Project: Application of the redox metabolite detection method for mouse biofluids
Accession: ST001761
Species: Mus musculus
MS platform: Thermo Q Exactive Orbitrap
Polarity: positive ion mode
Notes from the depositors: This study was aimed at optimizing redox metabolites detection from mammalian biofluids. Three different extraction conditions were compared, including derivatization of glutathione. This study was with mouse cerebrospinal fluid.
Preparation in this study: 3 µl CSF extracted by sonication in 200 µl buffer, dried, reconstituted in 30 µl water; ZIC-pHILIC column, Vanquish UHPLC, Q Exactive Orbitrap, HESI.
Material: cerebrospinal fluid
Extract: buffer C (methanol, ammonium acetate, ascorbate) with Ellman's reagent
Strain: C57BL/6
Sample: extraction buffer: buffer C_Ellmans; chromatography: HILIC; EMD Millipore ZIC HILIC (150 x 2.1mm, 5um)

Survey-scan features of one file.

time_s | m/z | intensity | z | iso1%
262 | 252.122 | 2.5e4 | - | -
262 | 279.180 | 2.4e4 | - | -
264 | 413.786 | 1.2e5 | - | -
264 | 350.986 | 6.4e4 | - | -
264 | 90.107 | 3.1e4 | - | -
264 | 189.148 | 2.9e4 | - | -
264 | 159.157 | 2.5e4 | - | -
265 | 89.997 | 1.4e5 | - | -
265 | 415.037 | 1.3e5 | - | -
265 | 89.995 | 1.1e5 | - | -
265 | 830.901 | 4.3e4 | - | -
265 | 127.075 | 3.2e4 | - | -
265 | 131.085 | 3.2e4 | - | -
265 | 184.002 | 3.1e4 | - | -
265 | 103.751 | 3.0e4 | - | -
265 | 90.217 | 2.5e4 | - | -
265 | 180.159 | 2.5e4 | - | -
265 | 185.153 | 2.3e4 | - | -
267 | 103.500 | 1.3e5 | - | -
267 | 383.993 | 1.2e5 | - | -
267 | 459.974 | 4.5e4 | - | -
267 | 90.108 | 3.9e4 | - | -
267 | 335.032 | 2.7e4 | - | -
267 | 212.212 | 2.6e4 | - | -
267 | 90.091 | 2.5e4 | - | -
267 | 319.284 | 2.4e4 | - | -
267 | 136.039 | 2.1e4 | - | -
267 | 152.016 | 2.1e4 | - | -
268 | 413.774 | 1.3e5 | - | -
268 | 229.235 | 4.6e4 | - | -
268 | 111.117 | 3.3e4 | - | -
268 | 168.011 | 3.2e4 | - | -
268 | 111.055 | 2.7e4 | - | -
268 | 115.123 | 2.7e4 | - | -
268 | 217.107 | 2.6e4 | - | -
268 | 91.054 | 2.2e4 | - | -
268 | 91.769 | 2.0e4 | - | -
269 | 173.154 | 3.7e4 | - | -
269 | 126.066 | 3.1e4 | - | -
271 | 139.050 | 1.0e5 | - | -
271 | 217.118 | 4.1e4 | - | -
271 | 226.097 | 3.4e4 | - | -
271 | 393.286 | 2.6e4 | - | -
272 | 199.983 | 8.1e4 | - | -
272 | 335.006 | 5.6e4 | - | -
272 | 184.097 | 4.8e4 | - | -
272 | 271.092 | 3.9e4 | - | -
272 | 186.076 | 3.7e4 | - | -
272 | 246.114 | 2.8e4 | - | -
272 | 139.039 | 2.5e4 | - | -
274 | 202.107 | 1.2e5 | - | -
274 | 157.049 | 8.5e4 | - | -
274 | 124.039 | 5.7e4 | - | -
274 | 243.061 | 4.4e4 | - | -
274 | 215.102 | 4.0e4 | - | -
274 | 276.071 | 3.4e4 | - | -
274 | 336.023 | 3.3e4 | - | -
274 | 90.055 | 2.3e4 | - | -
274 | 169.133 | 1.9e4 | - | -
275 | 352.989 | 5.3e4 | - | -
275 | 281.185 | 3.6e4 | - | -
275 | 570.048 | 3.4e4 | - | -
275 | 242.100 | 3.0e4 | - | -
275 | 283.165 | 2.8e4 | - | -
275 | 112.039 | 2.6e4 | - | -
277 | 876.800 | 1.0e5 | - | -
277 | 193.002 | 6.8e4 | - | -
277 | 878.812 | 4.9e4 | - | -
277 | 226.159 | 4.1e4 | - | -
277 | 157.097 | 3.7e4 | - | -
277 | 159.149 | 3.5e4 | - | -
277 | 127.086 | 3.5e4 | - | -
277 | 824.767 | 3.1e4 | - | -
277 | 199.071 | 3.1e4 | - | -
277 | 116.070 | 2.7e4 | - | -
277 | 172.141 | 2.2e4 | - | -
277 | 178.986 | 2.1e4 | - | -
277 | 180.159 | 1.9e4 | - | -
278 | 210.133 | 1.1e5 | - | -
278 | 90.548 | 6.0e4 | - | -
278 | 850.783 | 5.5e4 | - | -
278 | 438.060 | 5.3e4 | - | -
278 | 217.082 | 5.0e4 | - | -
278 | 90.546 | 4.7e4 | - | -
278 | 471.105 | 4.7e4 | - | -
278 | 334.113 | 4.7e4 | - | -
278 | 874.783 | 4.6e4 | - | -
278 | 173.092 | 4.1e4 | - | -
278 | 820.737 | 3.8e4 | - | -
278 | 355.116 | 3.8e4 | - | -
278 | 810.752 | 3.7e4 | - | -
278 | 289.273 | 3.7e4 | - | -
278 | 245.113 | 3.4e4 | - | -
278 | 196.126 | 3.2e4 | - | -
278 | 197.153 | 3.1e4 | - | -
278 | 141.139 | 3.1e4 | - | -
278 | 490.400 | 3.0e4 | - | -
278 | 516.979 | 2.6e4 | - | -
278 | 300.201 | 2.5e4 | - | -
280 | 171.076 | 5.6e4 | - | -
280 | 475.952 | 4.3e4 | - | -
280 | 900.799 | 4.3e4 | 1 | 62
280 | 823.756 | 2.5e4 | - | -
280 | 214.253 | 2.2e4 | - | -
280 | 862.783 | 2.2e4 | - | -
280 | 621.439 | 2.2e4 | - | -
281 | 298.184 | 5.5e4 | - | -
281 | 218.139 | 2.9e4 | - | -
281 | 205.137 | 2.7e4 | - | -
281 | 620.063 | 2.4e4 | - | -
283 | 902.816 | 1.2e5 | - | -
283 | 345.086 | 8.0e4 | - | -
283 | 298.346 | 5.2e4 | - | -
283 | 846.903 | 4.9e4 | - | -
283 | 207.017 | 4.6e4 | - | -
283 | 879.817 | 2.9e4 | - | -
283 | 223.063 | 2.8e4 | - | -
283 | 203.055 | 2.8e4 | - | -
283 | 334.338 | 2.7e4 | - | -
283 | 849.771 | 2.5e4 | - | -
283 | 768.704 | 2.2e4 | - | -
284 | 340.393 | 1.4e5 | - | -
284 | 241.099 | 4.0e4 | - | -
284 | 211.180 | 4.0e4 | - | -
284 | 448.349 | 3.8e4 | - | -
284 | 167.154 | 3.4e4 | - | -
284 | 875.786 | 3.0e4 | - | -
284 | 160.120 | 2.8e4 | - | -
284 | 712.643 | 2.7e4 | - | -
284 | 284.331 | 2.5e4 | - | -
284 | 333.299 | 2.5e4 | - | -
284 | 227.175 | 2.4e4 | - | -
286 | 435.938 | 1.2e5 | - | -
286 | 226.180 | 7.7e4 | - | -
286 | 466.907 | 6.1e4 | - | -
286 | 242.222 | 4.7e4 | - | -
286 | 115.063 | 4.5e4 | - | -
286 | 354.124 | 3.6e4 | - | -
286 | 408.368 | 3.4e4 | - | -
286 | 244.190 | 3.3e4 | - | -
286 | 212.212 | 3.1e4 | - | -
286 | 226.081 | 3.1e4 | - | -
286 | 370.431 | 2.8e4 | - | -
286 | 194.997 | 2.7e4 | - | -
286 | 275.258 | 2.6e4 | - | -
286 | 189.148 | 2.3e4 | - | -
286 | 157.122 | 2.2e4 | - | -
287 | 153.127 | 4.0e4 | - | -
287 | 410.186 | 2.5e4 | - | -
287 | 122.060 | 2.4e4 | - | -
289 | 99.055 | 2.7e4 | - | -
289 | 752.513 | 2.6e4 | - | -
289 | 278.268 | 2.6e4 | - | -
289 | 90.659 | 1.9e4 | - | -
290 | 808.736 | 3.2e4 | - | -
290 | 154.086 | 3.1e4 | - | -
290 | 127.050 | 3.1e4 | - | -
290 | 796.736 | 3.0e4 | - | -
290 | 164.136 | 2.0e4 | - | -
292 | 241.154 | 1.2e5 | - | -
292 | 193.083 | 9.7e4 | - | -
292 | 141.066 | 7.9e4 | - | -
292 | 202.034 | 7.5e4 | - | -
292 | 421.959 | 7.5e4 | - | -
292 | 194.084 | 7.5e4 | - | -
292 | 149.060 | 7.4e4 | - | -
292 | 184.181 | 5.5e4 | - | -
292 | 118.065 | 4.8e4 | - | -
292 | 181.053 | 4.6e4 | - | -
292 | 562.057 | 3.9e4 | - | -
292 | 782.959 | 3.4e4 | - | -
292 | 280.162 | 3.1e4 | - | -
292 | 170.117 | 2.8e4 | - | -
292 | 931.849 | 2.8e4 | - | -
292 | 317.149 | 2.8e4 | - | -
293 | 166.079 | 4.2e4 | - | -
293 | 169.133 | 2.8e4 | - | -
293 | 314.146 | 2.7e4 | - | -
293 | 114.072 | 2.7e4 | - | -
294 | 270.315 | 3.0e4 | - | -
294 | 90.091 | 2.0e4 | - | -
296 | 103.054 | 9.4e4 | - | -
296 | 206.066 | 4.5e4 | - | -
296 | 251.070 | 2.5e4 | - | -
296 | 229.086 | 2.1e4 | - | -
297 | 111.081 | 1.3e5 | - | -
297 | 140.079 | 7.8e4 | - | -
297 | 158.090 | 5.0e4 | - | -
297 | 572.084 | 4.2e4 | - | -
297 | 117.102 | 4.0e4 | - | -
297 | 476.321 | 3.8e4 | - | -
297 | 510.311 | 3.3e4 | - | -
297 | 544.032 | 3.2e4 | - | -
297 | 336.105 | 3.0e4 | - | -
297 | 138.091 | 2.9e4 | - | -
297 | 906.841 | 2.8e4 | - | -
297 | 91.054 | 2.5e4 | - | -
297 | 448.976 | 2.5e4 | - | -
297 | 242.284 | 2.2e4 | - | -
299 | 437.080 | 9.8e4 | 1 | 24
299 | 436.931 | 9.3e4 | - | -
299 | 213.098 | 9.1e4 | - | -
299 | 229.154 | 6.2e4 | - | -
299 | 496.938 | 6.0e4 | - | -
299 | 157.061 | 5.2e4 | - | -
299 | 178.118 | 4.2e4 | - | -
299 | 199.116 | 4.0e4 | - | -
299 | 341.397 | 3.9e4 | - | -
299 | 190.086 | 3.9e4 | - | -
299 | 131.049 | 3.5e4 | - | -
299 | 222.113 | 3.4e4 | - | -
299 | 291.253 | 3.4e4 | - | -
299 | 139.075 | 2.9e4 | - | -
299 | 426.209 | 2.5e4 | - | -
299 | 193.122 | 2.5e4 | - | -
299 | 445.120 | 2.5e4 | - | -
299 | 157.122 | 2.4e4 | - | -
299 | 202.090 | 2.3e4 | - | -
300 | 154.097 | 5.6e4 | - | -
300 | 176.105 | 5.1e4 | - | -
300 | 109.101 | 3.1e4 | - | -
300 | 111.117 | 2.5e4 | - | -
300 | 490.400 | 2.5e4 | - | -
302 | 301.139 | 7.8e4 | - | -
302 | 425.287 | 4.5e4 | - | -
302 | 535.265 | 4.2e4 | - | -
302 | 169.085 | 3.8e4 | - | -
302 | 309.227 | 3.6e4 | - | -
302 | 836.767 | 3.3e4 | - | -
302 | 378.357 | 2.6e4 | - | -
302 | 252.159 | 2.6e4 | - | -
302 | 464.144 | 2.5e4 | - | -
302 | 185.154 | 2.2e4 | - | -
302 | 658.509 | 2.2e4 | - | -
302 | 174.107 | 2.0e4 | - | -
303 | 822.753 | 4.9e4 | 1 | 52
303 | 432.096 | 3.3e4 | - | -
305 | 183.102 | 2.9e4 | - | -
305 | 453.074 | 2.9e4 | - | -
305 | 99.055 | 2.3e4 | - | -
306 | 362.211 | 3.3e4 | - | -
306 | 621.439 | 3.1e4 | - | -
306 | 410.186 | 2.6e4 | - | -
306 | 115.075 | 2.3e4 | - | -
306 | 194.997 | 2.1e4 | - | -
306 | 143.039 | 1.9e4 | - | -
308 | 241.128 | 2.7e4 | - | -
309 | 308.279 | 4.9e4 | - | -
309 | 271.038 | 3.9e4 | - | -
309 | 794.721 | 3.5e4 | - | -
309 | 283.140 | 3.5e4 | - | -
309 | 155.118 | 3.2e4 | - | -
309 | 160.120 | 2.5e4 | - | -
309 | 425.364 | 2.4e4 | - | -
309 | 195.138 | 2.2e4 | - | -
311 | 483.408 | 3.4e4 | - | -
311 | 361.222 | 3.1e4 | - | -
311 | 225.196 | 3.0e4 | - | -
312 | 374.105 | 5.2e4 | - | -
312 | 300.201 | 2.6e4 | - | -
312 | 181.122 | 2.6e4 | - | -
312 | 496.420 | 2.6e4 | - | -
312 | 849.771 | 2.6e4 | - | -
314 | 904.829 | 6.0e4 | - | -
314 | 228.098 | 4.8e4 | - | -
314 | 656.581 | 4.7e4 | - | -
314 | 319.284 | 3.5e4 | - | -
314 | 612.181 | 3.3e4 | - | -
314 | 851.786 | 3.0e4 | - | -
314 | 72.081 | 2.4e4 | - | -
314 | 247.092 | 2.3e4 | - | -
314 | 864.797 | 2.3e4 | - | -
315 | 215.066 | 4.3e4 | - | -
315 | 334.113 | 4.2e4 | - | -
315 | 879.817 | 2.7e4 | - | -
315 | 183.138 | 2.6e4 | - | -
315 | 249.206 | 2.2e4 | - | -
317 | 352.123 | 5.2e4 | - | -
317 | 518.432 | 4.5e4 | - | -
317 | 708.487 | 4.0e4 | - | -
317 | 601.522 | 2.8e4 | - | -
317 | 193.159 | 2.8e4 | - | -
317 | 122.060 | 2.7e4 | - | -
317 | 186.076 | 2.5e4 | - | -
317 | 862.783 | 2.0e4 | - | -
318 | 474.009 | 1.4e5 | 1 | 26
318 | 304.299 | 1.3e5 | 1 | 26
318 | 224.083 | 9.0e4 | - | -
318 | 421.320 | 6.3e4 | - | -
318 | 202.071 | 5.5e4 | - | -
318 | 570.456 | 5.2e4 | - | -
318 | 556.441 | 4.8e4 | - | -
318 | 512.415 | 4.6e4 | - | -
318 | 388.393 | 4.1e4 | - | -
318 | 533.387 | 4.1e4 | - | -
318 | 364.341 | 3.9e4 | - | -
318 | 614.482 | 3.4e4 | - | -
318 | 280.162 | 2.9e4 | - | -
318 | 167.154 | 2.9e4 | - | -
318 | 931.849 | 2.8e4 | - | -
318 | 284.331 | 2.7e4 | - | -
318 | 122.096 | 2.3e4 | - | -
318 | 242.284 | 2.2e4 | - | -
318 | 127.086 | 2.1e4 | - | -
320 | 297.058 | 7.5e4 | - | -
320 | 449.366 | 6.0e4 | - | -
320 | 210.196 | 5.9e4 | - | -
320 | 232.081 | 5.5e4 | - | -
320 | 905.832 | 4.2e4 | - | -
320 | 588.446 | 4.2e4 | - | -
320 | 472.339 | 4.1e4 | - | -
320 | 159.028 | 3.6e4 | - | -
320 | 665.465 | 3.1e4 | - | -
320 | 337.143 | 2.9e4 | - | -
320 | 173.119 | 2.8e4 | - | -
320 | 114.055 | 2.4e4 | - | -
321 | 136.076 | 2.1e4 | - | -
321 | 212.164 | 2.0e4 | - | -
322 | 332.999 | 3.3e4 | - | -
322 | 138.091 | 2.0e4 | - | -
322 | 539.163 | 1.9e4 | - | -
324 | 126.066 | 2.3e4 | - | -
324 | 180.159 | 2.3e4 | - | -
324 | 277.237 | 2.2e4 | - | -
325 | 448.290 | 1.0e5 | - | -
325 | 129.066 | 8.9e4 | - | -
325 | 664.462 | 7.7e4 | - | -
325 | 111.055 | 7.5e4 | - | -
325 | 416.373 | 7.4e4 | - | -
325 | 460.269 | 5.3e4 | - | -
325 | 156.138 | 5.1e4 | - | -
325 | 117.139 | 4.5e4 | - | -
325 | 333.299 | 3.2e4 | - | -
325 | 273.071 | 2.7e4 | - | -
325 | 452.394 | 2.6e4 | - | -
325 | 236.113 | 2.6e4 | - | -
325 | 90.091 | 2.4e4 | - | -
325 | 142.086 | 2.0e4 | - | -
327 | 143.154 | 5.2e4 | - | -
327 | 684.612 | 3.8e4 | - | -
327 | 577.413 | 3.7e4 | - | -
327 | 354.284 | 3.4e4 | - | -
327 | 221.074 | 1.9e4 | - | -
328 | 237.169 | 3.1e4 | - | -
328 | 118.068 | 2.2e4 | - | -
328 | 332.005 | 2.2e4 | - | -
328 | 181.039 | 1.8e4 | - | -
330 | 129.104 | 5.5e4 | - | -
330 | 306.300 | 2.3e4 | - | -
330 | 273.253 | 2.1e4 | - | -
330 | 120.089 | 1.9e4 | - | -
331 | 121.072 | 3.0e4 | - | -
331 | 79.021 | 2.1e4 | - | -
333 | 853.889 | 3.3e4 | - | -
333 | 165.062 | 3.0e4 | - | -
333 | 252.123 | 2.8e4 | - | -
333 | 270.315 | 2.6e4 | - | -
333 | 168.138 | 2.4e4 | - | -
334 | 437.345 | 6.0e4 | - | -
334 | 133.105 | 3.9e4 | - | -
334 | 358.201 | 2.5e4 | - | -
334 | 74.098 | 2.3e4 | - | -
334 | 356.221 | 2.2e4 | - | -
334 | 314.146 | 2.0e4 | - | -
334 | 200.201 | 1.9e4 | - | -
336 | 159.076 | 3.7e4 | - | -
336 | 275.258 | 2.8e4 | - | -
336 | 364.136 | 2.7e4 | - | -
336 | 288.253 | 2.0e4 | - | -
337 | 168.123 | 3.5e4 | - | -
339 | 838.912 | 1.1e5 | 1 | 33
339 | 852.887 | 8.0e4 | - | -
339 | 163.071 | 5.4e4 | - | -
339 | 262.165 | 3.3e4 | - | -
339 | 321.042 | 2.9e4 | - | -
339 | 170.117 | 2.8e4 | - | -
339 | 449.294 | 1.9e4 | - | -
340 | 858.896 | 6.5e4 | - | -
340 | 930.846 | 4.8e4 | - | -
340 | 628.550 | 4.5e4 | - | -
340 | 129.105 | 4.2e4 | - | -
340 | 685.202 | 3.0e4 | - | -
340 | 159.157 | 3.0e4 | - | -
340 | 631.051 | 3.0e4 | - | -
340 | 256.175 | 2.5e4 | - | -
340 | 188.129 | 2.3e4 | - | -
340 | 228.207 | 2.0e4 | - | -
340 | 126.091 | 1.9e4 | - | -
342 | 155.081 | 1.3e5 | - | -
342 | 600.468 | 2.4e4 | - | -
343 | 441.946 | 4.7e4 | - | -
343 | 186.076 | 3.9e4 | - | -
343 | 854.885 | 2.5e4 | - | -
343 | 422.384 | 2.5e4 | - | -
343 | 173.201 | 2.3e4 | - | -
343 | 250.051 | 2.1e4 | - | -
343 | 181.122 | 2.0e4 | - | -
345 | 164.067 | 3.3e4 | - | -
345 | 139.075 | 3.2e4 | - | -
345 | 456.917 | 3.2e4 | - | -
